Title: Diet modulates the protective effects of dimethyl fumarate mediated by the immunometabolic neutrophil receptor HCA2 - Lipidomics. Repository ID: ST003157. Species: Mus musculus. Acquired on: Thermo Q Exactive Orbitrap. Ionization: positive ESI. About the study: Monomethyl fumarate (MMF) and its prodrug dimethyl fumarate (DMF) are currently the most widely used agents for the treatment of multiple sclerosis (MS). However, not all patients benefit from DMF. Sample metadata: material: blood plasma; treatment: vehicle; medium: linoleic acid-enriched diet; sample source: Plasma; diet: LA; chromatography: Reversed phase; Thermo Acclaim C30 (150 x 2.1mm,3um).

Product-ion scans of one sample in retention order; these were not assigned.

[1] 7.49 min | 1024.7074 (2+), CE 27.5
mz_values = [309.280, 310.284, 569.458, 752.528]
intensity_values = [999, 56, 55, 130]

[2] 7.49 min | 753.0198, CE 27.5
mz_values = [86.097, 91.952, 146.982, 547.475, 548.473, 569.456, 570.461, 693.445]
intensity_values = [355, 81, 999, 169, 41, 375, 85, 49]

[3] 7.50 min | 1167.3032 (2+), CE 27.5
mz_values = [175.253, 181.956, 194.268, 226.012, 261.338, 333.919, 350.915, 547.477, 549.412, 569.458, 570.461, 669.486, 670.489, 693.449, 694.458, 752.525, 753.526, 852.557]
intensity_values = [72, 65, 68, 75, 86, 92, 103, 257, 116, 999, 227, 682, 223, 418, 169, 788, 319, 176]

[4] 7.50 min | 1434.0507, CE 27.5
mz_values = [146.983, 184.074, 185.079, 272.268, 592.819, 801.715, 1242.360, 1304.095]
intensity_values = [44, 999, 52, 42, 53, 46, 51, 51]

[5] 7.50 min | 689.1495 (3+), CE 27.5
mz_values = [184.074, 309.280]
intensity_values = [999, 570]

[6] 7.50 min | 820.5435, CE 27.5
mz_values = [86.097, 146.982, 547.473, 569.456, 637.482, 693.449, 752.523]
intensity_values = [359, 999, 246, 875, 50, 380, 249]

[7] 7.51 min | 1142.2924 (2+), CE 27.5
mz_values = [201.248, 221.241, 225.368, 240.500, 309.278, 547.033, 547.476, 548.476, 569.456, 569.538, 570.459, 619.472, 620.476, 693.452, 694.455, 721.206, 743.474, 752.521, 753.528, 802.541, 2231.820]
intensity_values = [68, 62, 67, 61, 111, 81, 289, 98, 999, 127, 242, 729, 173, 726, 144, 104, 278, 751, 205, 296, 122]

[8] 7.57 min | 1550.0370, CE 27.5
mz_values = [146.834, 146.982, 184.075, 280.592, 288.099, 401.244, 409.617, 547.474, 569.456, 570.463, 693.450, 694.459, 752.529, 753.536, 1136.902, 1500.946]
intensity_values = [140, 824, 230, 176, 160, 168, 195, 319, 999, 522, 628, 222, 592, 315, 217, 224]

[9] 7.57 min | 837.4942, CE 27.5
mz_values = [86.097, 91.949, 91.955, 146.982, 179.144, 184.075, 198.149, 547.473, 569.456, 693.446, 752.515]
intensity_values = [344, 229, 214, 889, 126, 190, 132, 328, 999, 353, 513]

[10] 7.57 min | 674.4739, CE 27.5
mz_values = [62.038, 65.924, 73.064, 89.060, 91.952, 103.923, 133.086, 185.233, 309.279]
intensity_values = [101, 99, 97, 429, 999, 106, 188, 130, 717]

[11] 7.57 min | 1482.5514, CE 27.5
mz_values = [146.982, 198.091, 465.241, 547.473, 569.456, 570.458, 693.450, 752.522]
intensity_values = [713, 70, 48, 234, 999, 41, 522, 455]

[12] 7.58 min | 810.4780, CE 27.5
mz_values = [86.097, 89.060, 91.949, 91.955, 146.982, 184.074, 185.077, 186.078, 569.458, 693.449]
intensity_values = [102, 49, 68, 84, 195, 999, 172, 72, 188, 100]
